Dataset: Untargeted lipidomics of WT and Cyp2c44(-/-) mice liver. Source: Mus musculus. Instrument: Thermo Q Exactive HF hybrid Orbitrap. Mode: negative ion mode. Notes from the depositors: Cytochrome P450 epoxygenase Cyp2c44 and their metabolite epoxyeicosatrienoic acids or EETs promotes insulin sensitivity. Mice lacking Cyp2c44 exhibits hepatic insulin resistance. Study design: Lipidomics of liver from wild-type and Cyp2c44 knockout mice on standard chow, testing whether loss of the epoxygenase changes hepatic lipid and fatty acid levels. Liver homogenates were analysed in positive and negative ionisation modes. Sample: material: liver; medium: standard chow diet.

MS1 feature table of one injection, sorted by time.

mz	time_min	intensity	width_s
726.5098	8.54	1.6e5	6
671.4663	8.54	1.1e5	5
1523.0850	8.56	9.1e5	9
1502.0246	8.56	8.5e5	5
720.4992	8.56	2.6e5	5
207.1451	8.56	1.8e5	5
890.5623	8.56	1.5e5	5
207.1510	8.56	1.1e5	5
782.5355	8.56	1.1e5	5
904.6073	8.58	9.8e5	4
1478.0237	8.58	8.4e5	4
1596.1016	8.58	2.0e5	5
1535.0914	8.58	1.4e5	7
764.9053	8.58	1.3e5	9
764.1216	8.58	1.2e5	6
1572.1021	8.60	1.1e6	5
1598.1170	8.60	8.5e5	4
824.5464	8.60	7.6e5	8
838.5979	8.60	6.0e5	6
202.6334	8.60	3.2e5	4
202.6393	8.60	2.3e5	4
759.3003	8.60	1.8e5	8
769.8000	8.60	1.8e5	10
1511.0936	8.60	1.2e5	4
760.5145	8.62	9.4e5	4
672.5241	8.62	6.9e5	4
591.5721	8.62	6.9e5	4
812.5814	8.62	5.9e5	6
621.5825	8.62	5.1e5	4
1455.0288	8.62	4.6e5	4
219.6489	8.62	2.8e5	4
659.5130	8.62	2.8e5	3
894.1711	8.62	2.7e5	8
219.6557	8.62	2.1e5	4
219.8998	8.62	1.4e5	4
219.9063	8.62	1.0e5	4
1480.0389	8.63	1.2e6	4
749.5818	8.63	6.6e5	4
1507.0571	8.63	6.5e5	6
1486.0896	8.63	5.0e5	4
